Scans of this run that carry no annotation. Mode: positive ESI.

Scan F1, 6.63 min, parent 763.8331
    187.080 [54]
    186.077 [330]
    185.076 [449]
    184.073 [1000]

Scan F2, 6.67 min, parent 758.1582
    185.077 [48]
    184.074 [1000]

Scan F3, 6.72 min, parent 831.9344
    812.599 [387]
    811.602 [1000]
    810.597 [978]
    786.585 [198]
    773.629 [79]
    773.585 [133]
    773.513 [178]
    772.558 [143]
    744.592 [233]
    649.522 [197]
    186.075 [54]
    185.075 [75]
    184.074 [654]

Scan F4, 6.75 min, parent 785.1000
    782.580 [60]
    766.631 [44]
    185.075 [144]
    184.074 [1000]

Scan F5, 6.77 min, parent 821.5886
    811.604 [141]
    810.595 [788]
    773.508 [95]
    649.518 [108]
    185.076 [120]
    184.073 [1000]

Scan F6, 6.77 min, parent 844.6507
    786.600 [1000]
    184.074 [130]

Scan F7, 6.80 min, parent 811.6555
    809.014 [112]
    185.076 [390]
    184.073 [1000]
    125.000 [78]

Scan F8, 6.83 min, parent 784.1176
    185.078 [80]
    184.073 [1000]

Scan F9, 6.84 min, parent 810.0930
    184.074 [1000]

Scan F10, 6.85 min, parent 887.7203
    787.603 [212]
    786.597 [1000]
    184.075 [124]

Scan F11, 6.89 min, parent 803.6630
    803.659 [1000]
    745.591 [285]
    744.589 [24]
    743.572 [16]
    720.598 [13]
    413.266 [20]
    184.073 [240]

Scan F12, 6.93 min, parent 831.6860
    772.559 [76]
    744.583 [1000]
    648.558 [48]
    603.534 [279]
    184.074 [182]

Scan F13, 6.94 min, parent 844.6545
    786.600 [1000]
    184.074 [135]

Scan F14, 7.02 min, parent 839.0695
    186.078 [54]
    185.077 [155]
    184.073 [1000]
    125.000 [42]

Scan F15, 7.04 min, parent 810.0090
    785.585 [119]
    784.584 [80]
    783.623 [58]
    781.608 [41]
    775.537 [70]
    760.639 [68]
    750.508 [119]
    651.542 [43]
    626.522 [102]
    184.073 [1000]

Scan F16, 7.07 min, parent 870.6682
    870.655 [365]
    812.616 [1000]
    184.074 [105]

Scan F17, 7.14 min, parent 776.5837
    758.548 [40]
    635.540 [309]
    508.283 [73]
    392.293 [519]
    385.275 [1000]

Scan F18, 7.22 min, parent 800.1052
    800.107 [312]
    791.640 [54]
    789.620 [1000]
    788.612 [943]
    781.625 [54]
    752.527 [157]
    751.535 [112]
    751.492 [47]
    628.551 [43]
    628.536 [115]
    627.528 [138]
    606.562 [42]
    605.534 [47]
    504.345 [45]
    186.087 [44]
    185.078 [108]
    184.075 [647]

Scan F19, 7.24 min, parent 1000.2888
    1000.285 [1000]
    965.280 [97]
    965.241 [77]
    923.634 [22]
    521.127 [11]
    505.110 [44]
    504.103 [17]
    503.104 [22]
    447.109 [65]
    445.125 [31]
    445.103 [14]
    431.116 [10]
    431.092 [43]
    430.079 [26]
    429.103 [15]
    429.087 [58]
    373.104 [101]
    372.095 [48]
    371.099 [118]
    357.077 [8]
    357.059 [16]
    356.085 [19]
    356.065 [16]
    355.078 [60]
    343.018 [68]
    341.024 [46]
    283.041 [29]
    281.050 [66]

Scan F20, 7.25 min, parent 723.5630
    723.563 [876]
    582.545 [1000]
    581.542 [214]
    580.538 [286]

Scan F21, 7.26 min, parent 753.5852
    735.548 [114]
    612.543 [717]
    485.288 [100]
    484.284 [85]
    393.296 [612]
    392.293 [536]
    362.278 [1000]
    361.275 [818]
    307.300 [51]
    295.319 [47]
    294.315 [52]
    203.180 [53]

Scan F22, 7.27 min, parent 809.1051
    809.105 [469]
    806.577 [187]
    788.626 [117]
    785.659 [54]
    784.591 [112]
    784.564 [77]
    751.508 [56]
    750.573 [245]
    750.514 [81]
    750.499 [84]
    749.558 [1000]
    749.503 [41]
    748.575 [153]
    748.549 [93]
    626.594 [77]
    626.566 [54]
    625.576 [666]
    625.547 [245]
    625.516 [48]
    624.569 [210]
    605.550 [42]
    504.350 [51]
    184.075 [391]
    146.983 [82]

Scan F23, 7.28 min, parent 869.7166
    869.719 [147]
    811.669 [1000]
    184.074 [170]

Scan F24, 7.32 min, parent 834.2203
    834.215 [1000]
    776.616 [22]
    775.576 [233]
    774.578 [104]
    747.580 [11]
    651.588 [110]
    650.581 [97]
    447.097 [14]
    445.117 [106]
    429.089 [84]
    371.101 [280]
    355.070 [236]
    341.016 [48]
    297.083 [25]
    281.050 [62]
    266.999 [31]
    223.063 [28]
    184.073 [34]

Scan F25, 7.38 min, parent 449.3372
    449.335 [1000]
    419.813 [51]
    419.313 [471]
    410.307 [105]
    250.251 [81]
    162.950 [52]
    59.063 [650]

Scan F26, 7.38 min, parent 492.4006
    492.398 [421]
    475.308 [85]
    475.293 [167]
    475.180 [51]
    457.174 [44]
    419.248 [133]
    363.176 [117]
    307.105 [88]
    251.042 [62]
    102.129 [1000]

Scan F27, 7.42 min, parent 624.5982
    624.605 [1000]
    607.517 [27]
    606.592 [44]
    589.529 [20]
    589.514 [49]
    588.556 [7]
    548.547 [122]
    379.282 [32]
    282.281 [9]
    264.258 [18]
    184.076 [7]
    59.064 [140]

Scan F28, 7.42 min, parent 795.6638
    736.560 [1000]
    612.569 [482]

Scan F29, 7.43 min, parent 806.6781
    806.674 [1000]
    788.687 [14]
    748.621 [311]
    747.594 [38]
    747.510 [17]
    747.478 [46]
    665.586 [64]
    623.499 [41]
    185.079 [31]
    184.073 [287]

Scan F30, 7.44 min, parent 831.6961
    831.688 [1000]
    773.650 [339]
    184.073 [227]

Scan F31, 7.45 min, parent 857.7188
    799.663 [1000]
    797.638 [63]
    184.073 [159]

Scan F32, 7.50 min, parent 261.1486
    201.063 [396]
    160.039 [530]
    158.992 [176]
    141.043 [290]
    141.007 [124]
    140.001 [372]
    99.980 [140]
    99.976 [254]
    98.976 [1000]

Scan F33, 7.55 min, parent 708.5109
    708.511 [1000]
    663.453 [979]
    607.391 [493]
    551.329 [331]
    495.266 [256]
    439.203 [63]

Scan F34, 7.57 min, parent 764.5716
    764.569 [1000]
    663.452 [101]
    607.392 [31]
    551.328 [18]
    495.266 [13]
    102.129 [302]
    101.109 [31]

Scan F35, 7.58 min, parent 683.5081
    666.463 [1000]
    665.457 [42]
    610.400 [234]
    609.396 [82]
    554.337 [137]
    553.333 [76]
    498.273 [66]
    497.273 [90]

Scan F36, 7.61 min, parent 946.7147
    946.712 [972]
    928.702 [1000]
    886.646 [47]
    622.608 [150]
    604.599 [824]
    586.586 [107]
    264.269 [134]

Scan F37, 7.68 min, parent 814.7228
    812.082 [70]
    796.677 [153]
    185.077 [340]
    184.074 [1000]
    125.001 [43]

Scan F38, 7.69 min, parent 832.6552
    832.657 [1000]
    815.653 [6]
    814.697 [14]
    803.119 [20]
    796.669 [9]
    788.676 [13]
    787.668 [9]
    774.635 [136]
    773.513 [37]
    773.479 [9]
    729.551 [7]
    691.597 [47]
    670.641 [30]
    652.627 [6]
    649.526 [12]
    649.506 [16]
    649.484 [7]
    630.611 [26]
    627.527 [7]
    612.601 [18]
    447.342 [10]
    387.281 [11]
    386.278 [14]
    385.279 [10]
    185.077 [9]
    184.073 [89]

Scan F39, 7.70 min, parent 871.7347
    871.733 [139]
    813.682 [1000]
    184.073 [170]

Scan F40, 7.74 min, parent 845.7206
    787.666 [1000]
    787.596 [59]
    184.073 [186]

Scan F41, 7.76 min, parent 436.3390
    391.284 [1000]
    390.064 [70]
    279.161 [208]
    261.140 [58]
    210.126 [103]
    167.037 [230]
    149.024 [894]
    127.085 [100]

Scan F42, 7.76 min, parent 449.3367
    449.341 [1000]
    428.826 [24]
    419.330 [117]
    410.333 [32]
    350.347 [22]
    59.063 [501]

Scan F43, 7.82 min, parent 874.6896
    816.686 [1000]
    815.697 [60]
    815.585 [260]
    184.073 [622]

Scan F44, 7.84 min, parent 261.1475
    201.028 [509]
    160.032 [530]
    158.996 [76]
    141.037 [178]
    141.005 [772]
    140.013 [71]
    140.001 [557]
    99.979 [509]
    98.975 [1000]
    88.114 [169]

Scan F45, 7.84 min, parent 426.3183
    426.320 [1000]
    417.314 [255]
    381.143 [21]
    357.940 [20]
    262.255 [85]
    222.019 [107]
    199.148 [15]
    184.084 [36]
    162.947 [140]
    157.086 [27]
    100.115 [16]
    88.114 [30]
    79.056 [14]

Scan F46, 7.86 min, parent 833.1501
    833.151 [1000]
    803.615 [61]
    766.677 [55]
    692.616 [73]
    691.591 [88]
    630.622 [78]
    604.607 [47]
    473.367 [43]
    472.361 [50]
    445.311 [42]
    362.273 [55]
    361.276 [76]
    184.072 [191]

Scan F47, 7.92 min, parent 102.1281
    102.130 [1000]
    74.099 [56]
    60.085 [313]
    60.048 [349]
    58.069 [72]

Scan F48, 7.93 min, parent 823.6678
    823.661 [1000]
    764.589 [222]
    640.597 [109]

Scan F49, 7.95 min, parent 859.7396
    801.680 [1000]
    184.073 [200]

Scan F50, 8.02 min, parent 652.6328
    652.623 [1000]
    643.530 [167]
    635.524 [19]
    634.633 [38]
    634.610 [104]
    617.571 [46]
    617.539 [92]
    616.613 [15]
    575.518 [24]
    575.500 [103]
    565.428 [46]
    547.474 [94]
    519.449 [91]
    463.372 [43]
    435.354 [26]
    435.335 [31]
    407.320 [129]
    383.303 [44]
    381.296 [15]
    379.288 [197]
    369.352 [29]
    355.284 [298]
    339.280 [14]
    304.291 [17]
    264.270 [16]
    263.237 [18]
    88.115 [22]
    59.064 [48]

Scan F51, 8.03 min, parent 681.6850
    664.458 [1000]
    663.459 [40]
    608.392 [235]
    552.328 [116]
    551.318 [55]
    496.273 [125]
    495.261 [53]
    439.195 [54]
    59.063 [157]

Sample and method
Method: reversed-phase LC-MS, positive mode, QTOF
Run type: pooled QC
Data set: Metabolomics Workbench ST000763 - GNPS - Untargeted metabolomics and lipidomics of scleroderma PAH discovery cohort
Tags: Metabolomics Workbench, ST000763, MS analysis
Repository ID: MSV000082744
